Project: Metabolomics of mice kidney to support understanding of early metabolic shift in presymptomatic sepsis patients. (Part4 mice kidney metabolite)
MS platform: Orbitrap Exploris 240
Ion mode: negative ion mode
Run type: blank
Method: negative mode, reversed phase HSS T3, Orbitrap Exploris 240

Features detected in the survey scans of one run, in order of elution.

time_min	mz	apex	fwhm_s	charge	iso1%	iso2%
6.12	336.018	2.3e4	4	-	-	-
6.15	273.827	4.5e4	40	-	-	-
6.15	155.897	2.9e4	21	-	-	-
6.15	262.858	2.6e4	68	-	-	-
6.15	171.012	2.4e4	8	-	-	-
6.16	297.827	5.4e4	104	-	-	-
6.16	206.840	2.5e4	37	-	-	-
6.16	280.869	2.0e4	67	-	-	-
6.17	242.852	6.3e4	85	-	-	-
6.18	243.033	4.9e4	4	-	-	-
6.18	214.880	2.6e4	32	-	-	-
6.18	263.853	2.3e4	72	-	-	-
6.19	275.880	5.4e4	78	-	-	-
6.19	145.051	3.1e4	6	-	-	-
6.20	278.828	4.4e4	54	-	-	-
6.22	238.858	7.9e4	21	-	-	-
6.22	153.900	7.7e4	45	-	-	-
6.22	223.840	4.6e4	71	-	-	-
6.23	292.844	2.3e4	8	-	-	-
6.25	252.830	2.4e4	49	-	-	-
6.26	274.960	2.4e4	86	-	-	-
6.26	156.895	2.3e4	72	-	-	-
6.30	295.881	4.7e4	51	-	-	-
6.30	314.891	4.2e4	3	-	-	-
6.30	282.989	3.6e4	4	-	-	-
6.30	294.880	2.5e4	15	-	-	-
6.31	328.828	7.3e4	60	-	-	-
6.31	324.920	2.8e4	3	-	-	-
6.31	128.035	2.3e4	12	-	-	-
6.32	102.934	6.1e4	7	-	-	-
6.32	342.825	2.8e4	53	-	-	-
6.33	159.860	3.5e4	61	-	-	-
6.33	218.868	3.2e4	98	-	-	-
6.33	222.811	2.2e4	75	-	-	-
6.33	190.934	2.1e4	6	-	-	-
6.34	165.019	3.5e4	6	-	-	-
6.34	252.881	2.8e4	77	-	-	-
6.34	601.762	2.3e4	46	-	-	-
6.34	191.932	2.2e4	10	-	-	-
6.34	129.056	2.0e4	34	-	-	-
6.36	624.707	2.2e4	4	-	-	-
6.37	308.864	4.9e4	48	-	-	-
6.37	324.835	2.5e4	38	-	-	-
6.37	330.827	2.2e4	22	-	-	-
6.37	121.030	2.2e4	9	-	-	-
6.37	673.704	2.1e4	20	-	-	-
6.38	294.869	2.2e4	25	-	-	-
6.38	519.778	2.0e4	13	-	-	-
6.39	248.850	2.2e4	37	-	-	-
6.39	197.852	2.1e4	20	-	-	-
6.40	220.845	3.2e4	13	-	-	-
6.40	221.851	2.1e4	18	-	-	-
6.41	202.848	2.5e4	75	-	-	-
6.41	181.853	2.0e4	6	-	-	-
6.43	143.865	3.2e4	83	-	-	-
6.43	223.849	2.3e4	47	-	-	-
6.44	135.895	2.4e4	5	-	-	-
6.44	110.976	2.3e4	20	-	-	-
6.44	342.854	2.1e4	8	-	-	-
6.45	213.964	6.9e4	3	-	-	-
6.45	102.934	5.4e4	6	-	-	-
6.45	222.985	2.8e4	77	-	-	-
6.45	394.817	2.6e4	32	-	-	-
6.45	162.934	2.2e4	10	-	-	-
6.46	290.854	2.3e4	13	-	-	-
6.47	171.879	5.2e4	71	-	-	-
6.47	244.884	3.0e4	53	-	-	-
6.47	529.802	2.3e4	8	-	-	-
6.47	221.851	2.1e4	3	-	-	-
6.48	269.975	7.7e4	4	-	-	-
6.48	318.798	3.7e4	31	-	-	-
6.48	305.952	3.7e4	3	-	-	-
6.48	271.972	2.6e4	3	-	-	-
6.48	307.949	2.6e4	4	-	-	-
6.48	280.004	2.4e4	3	-	-	-
6.48	599.718	2.0e4	8	-	-	-
6.50	193.839	6.4e4	61	-	-	-
6.50	298.835	3.1e4	13	-	-	-
6.50	199.887	2.7e4	36	-	-	-
6.51	271.166	6.2e4	3	-	-	-
6.51	679.705	2.1e4	25	-	-	-
6.51	667.704	2.1e4	10	-	-	-
6.52	185.875	9.3e4	99	-	-	-
6.52	257.049	5.9e4	3	-	-	-
6.52	195.855	4.0e4	50	-	-	-
6.53	219.951	4.9e4	68	-	-	-
6.53	211.831	3.9e4	77	-	-	-
6.54	269.877	6.9e4	62	-	-	-
6.54	200.851	3.6e4	73	-	-	-
6.54	206.840	2.4e4	4	-	-	-
6.54	251.852	2.2e4	24	-	-	-
6.58	149.887	9.9e4	63	-	-	-
6.58	316.801	5.6e4	6	-	-	-
6.58	191.843	5.3e4	57	-	-	-
6.58	187.842	3.7e4	65	-	-	-
6.58	174.865	3.0e4	69	-	-	-
6.59	102.934	5.3e4	8	-	-	-
6.59	767.251	4.3e4	3	-	-	-
6.59	210.867	4.3e4	60	-	-	-
6.59	154.974	3.4e4	65	-	-	-
6.59	339.807	3.1e4	47	-	-	-
6.59	293.897	2.8e4	9	-	-	-
6.59	130.875	2.1e4	50	-	-	-
6.60	159.878	2.3e4	58	-	-	-
6.62	195.837	3.4e4	39	-	-	-
6.62	519.778	2.2e4	24	-	-	-
6.63	232.840	4.1e4	59	-	-	-
6.63	271.835	4.0e4	54	-	-	-
6.63	303.926	3.7e4	10	-	-	-
6.63	221.851	2.4e4	10	-	-	-
6.63	522.777	2.1e4	10	-	-	-
6.63	143.932	2.0e4	25	-	-	-
6.65	162.934	2.8e4	6	-	-	-
6.65	204.974	2.3e4	3	-	-	-
6.65	206.840	2.1e4	5	-	-	-
6.65	146.884	2.1e4	9	-	-	-
6.65	657.715	2.1e4	7	-	-	-
6.67	310.857	4.7e4	81	-	-	-
6.67	273.881	2.2e4	52	-	-	-
6.68	102.934	4.6e4	6	-	-	-
6.68	624.707	2.1e4	17	-	-	-
6.68	342.825	2.1e4	23	-	-	-
6.68	377.844	2.1e4	7	-	-	-
6.68	298.835	2.0e4	4	-	-	-
6.69	341.935	2.5e4	3	-	-	-
6.69	217.871	2.3e4	12	-	-	-
6.69	131.944	2.3e4	13	-	-	-
6.70	218.817	6.9e4	62	-	-	-
6.70	153.869	3.7e4	77	-	-	-
6.70	304.915	3.6e4	17	-	-	-
6.70	183.856	2.3e4	9	-	-	-
6.70	131.935	2.1e4	3	-	-	-
6.73	206.855	4.8e4	34	-	-	-
6.74	250.884	3.1e4	98	-	-	-
6.74	331.907	2.4e4	4	-	-	-
6.74	330.827	2.3e4	20	-	-	-
6.75	121.029	5.6e4	4	-	-	-
6.75	207.012	5.0e4	3	-	-	-
6.75	141.868	4.8e4	101	-	-	-
6.75	191.932	2.1e4	19	-	-	-
6.76	576.863	2.1e4	8	-	-	-
6.77	175.961	3.1e4	42	-	-	-
6.77	294.841	2.6e4	57	-	-	-
6.77	372.900	2.6e4	13	-	-	-
6.77	248.850	2.3e4	5	-	-	-
6.77	599.717	2.3e4	5	-	-	-
6.77	294.870	2.2e4	27	-	-	-
6.77	473.835	2.1e4	4	-	-	-
6.78	292.844	2.5e4	29	-	-	-
6.79	186.853	4.9e4	41	-	-	-
6.79	673.704	2.4e4	12	-	-	-
6.79	143.914	2.2e4	11	-	-	-
6.79	179.903	2.2e4	39	-	-	-
6.81	256.867	5.6e4	41	-	-	-
6.81	142.929	3.1e4	16	-	-	-
6.81	321.872	2.8e4	28	-	-	-
6.81	136.906	2.0e4	17	-	-	-
6.82	193.857	8.4e4	63	-	-	-
6.82	220.814	6.9e4	102	-	-	-
6.82	271.065	5.5e4	3	-	-	-
6.82	269.838	4.3e4	53	-	-	-
6.83	235.858	1.0e5	74	-	-	-
6.83	236.979	8.6e4	5	-	-	-
6.83	114.949	2.2e4	7	-	-	-
6.83	437.814	2.1e4	21	-	-	-
6.84	207.976	4.3e4	105	-	-	-
6.84	176.979	2.8e4	102	-	-	-
6.84	408.788	2.2e4	12	-	-	-
6.84	181.853	2.1e4	18	-	-	-
6.85	294.880	3.0e4	27	-	-	-
6.86	339.887	8.9e4	3	-	-	-
6.86	311.943	6.5e4	3	-	-	-
6.86	357.948	6.1e4	3	-	-	-
6.86	327.862	5.8e4	3	-	-	-
6.86	197.924	3.4e4	14	-	-	-
6.86	292.883	3.2e4	29	-	-	-
6.86	115.903	2.6e4	9	-	-	-
6.86	244.849	2.5e4	80	-	-	-
6.86	654.720	2.2e4	11	-	-	-
6.86	284.878	2.1e4	9	-	-	-
6.86	191.020	2.0e4	14	-	-	-
6.87	304.909	3.8e4	24	-	-	-
6.87	339.838	2.2e4	7	-	-	-
6.87	148.910	2.1e4	10	-	-	-
6.87	185.947	2.1e4	7	-	-	-
6.87	226.851	2.0e4	25	-	-	-
6.89	292.869	3.0e4	31	-	-	-
6.89	657.717	3.0e4	20	-	-	-
6.90	289.141	9.4e4	3	-	-	-
6.90	191.860	7.7e4	70	-	-	-
6.90	243.135	5.3e4	3	-	-	-
6.90	270.971	4.1e4	59	-	-	-
6.90	394.904	2.7e4	18	-	-	-
6.90	168.989	2.5e4	11	-	-	-
6.90	212.921	2.4e4	13	-	-	-
6.90	185.082	2.3e4	3	-	-	-
6.90	204.974	2.1e4	16	-	-	-
6.91	330.827	2.6e4	25	-	-	-
6.91	136.984	2.5e4	61	-	-	-
6.91	273.881	2.1e4	5	-	-	-
